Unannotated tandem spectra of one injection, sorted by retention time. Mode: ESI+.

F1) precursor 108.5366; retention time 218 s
98.5114 100
88.0279 44
97.5280 36
87.0013 35
105.0311 35

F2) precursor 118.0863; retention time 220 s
118.0865 100
98.9565 16

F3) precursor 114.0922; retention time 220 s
114.0917 100
83.5339 12

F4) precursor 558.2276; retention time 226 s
140.0685 100
540.0128 51
211.0828 51
137.0636 49
367.1152 45
535.1087 44
410.1120 42
241.0422 40
155.0671 39
227.0719 37

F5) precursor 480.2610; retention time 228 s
325.1712 100
461.2606 65
265.0951 56
219.1089 52
323.2062 50
133.0669 50
133.0829 47
180.0836 46
189.1322 46
435.8086 45

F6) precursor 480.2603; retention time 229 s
283.1658 100
133.0841 62
133.0668 61
337.0974 55
299.0683 54
467.9577 53
186.1115 51
124.0832 50
171.1068 50
107.0495 48

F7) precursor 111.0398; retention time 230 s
97.0306 100
88.0233 83
96.0086 79
99.0159 53
100.0353 53
79.0162 47
98.8972 41

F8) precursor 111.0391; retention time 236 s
96.0085 100
100.0375 92
79.0161 88
91.0279 72
99.0128 72
111.0367 57

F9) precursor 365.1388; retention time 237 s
365.1354 100
210.0873 54
167.0690 43
131.0882 41
221.1674 38
243.1019 38
329.2395 38
298.8618 36
275.1180 35
296.0060 34

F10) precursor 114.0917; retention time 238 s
114.0940 100
97.0397 14

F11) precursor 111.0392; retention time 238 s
99.0158 100
79.0156 91
96.0105 91
102.0314 86
88.0232 82
100.0312 74
107.9543 8

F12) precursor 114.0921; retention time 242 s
114.0914 100
113.0571 14

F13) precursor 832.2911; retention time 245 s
137.0682 100
429.1545 87
80.9487 83
827.9565 82
209.0773 80
636.2253 80
167.0845 77
570.6802 77
594.2163 76
634.1911 76

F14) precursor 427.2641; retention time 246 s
427.2654 100
351.2361 47
227.1647 45
155.1042 42
413.2492 42
154.1006 40
345.1969 40
93.0725 39
239.1354 37
411.2746 36

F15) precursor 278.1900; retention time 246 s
171.1405 100
237.1200 95
90.9767 85
161.0954 66
263.2339 66
157.1160 65
76.9831 64
126.0663 62
135.1178 58
213.0744 57

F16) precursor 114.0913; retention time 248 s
114.0920 100
79.0533 10

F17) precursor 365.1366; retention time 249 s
271.0871 100
308.9882 97
346.2170 92
348.3138 92
307.2002 90
107.0536 89
237.8981 85
89.0660 77
223.0903 77
278.1798 69

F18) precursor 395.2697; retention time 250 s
118.0887 100
175.0322 21
171.1119 20
80.9523 19
84.9626 18
287.1771 18
217.1475 17
259.1121 16
377.0349 16
377.2318 16

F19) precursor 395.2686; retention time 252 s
118.0855 100
261.1127 44
92.0836 43
134.8245 43
117.9581 42
163.1170 40
209.1491 40
298.9960 37
101.0598 36
99.0791 35

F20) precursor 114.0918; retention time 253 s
114.0912 100
96.9634 35

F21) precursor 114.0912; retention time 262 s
114.0931 100
99.4932 21
97.0770 18

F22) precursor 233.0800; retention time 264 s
217.1425 100
217.1065 41
199.1350 35
153.0856 32
100.0770 25
198.0480 25
187.9957 15
188.0147 15

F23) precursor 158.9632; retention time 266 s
141.0886 100
100.0749 57
87.0457 47
141.9542 34
102.0936 17

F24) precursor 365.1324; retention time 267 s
365.1370 100
113.0951 45
355.6609 45
220.1014 43
347.3127 41
253.0677 39
277.1694 38
318.9989 38
101.0558 36
346.1799 36

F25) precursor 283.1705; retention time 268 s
107.0497 100
148.1018 25
93.0725 20
239.1478 20
265.0885 19
189.1281 19
161.0979 19
114.0889 18
161.9595 17
245.1084 17

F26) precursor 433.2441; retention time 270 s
415.2345 100
245.1408 91
227.1260 69
433.2490 63
172.1042 51
286.1271 45
179.1086 44
246.1448 43
370.7503 42
347.1908 42

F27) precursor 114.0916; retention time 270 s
114.0913 100
114.1192 16
114.0720 13

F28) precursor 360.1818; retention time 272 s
163.0751 100
195.1187 51
203.1016 44
145.1004 41
111.0455 39
162.9781 39
293.1811 38
150.0996 37
200.1743 36
331.2154 36

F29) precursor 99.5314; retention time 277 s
88.0236 100
97.0303 61
79.0197 34
97.0143 34

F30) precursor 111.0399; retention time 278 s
97.0307 100
102.0354 92
111.0383 78
87.0050 76
79.0162 38
90.9578 36
99.0159 20

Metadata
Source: Homo sapiens
MS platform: maXis
Study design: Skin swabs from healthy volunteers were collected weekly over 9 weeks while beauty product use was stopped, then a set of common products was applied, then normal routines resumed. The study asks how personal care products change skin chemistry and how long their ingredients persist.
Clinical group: healthy
Treatment: personal products resumed
Time: week 9
Material: skin swab, Foot
Method: C18 positive ESI, maXis Q-TOF
Study: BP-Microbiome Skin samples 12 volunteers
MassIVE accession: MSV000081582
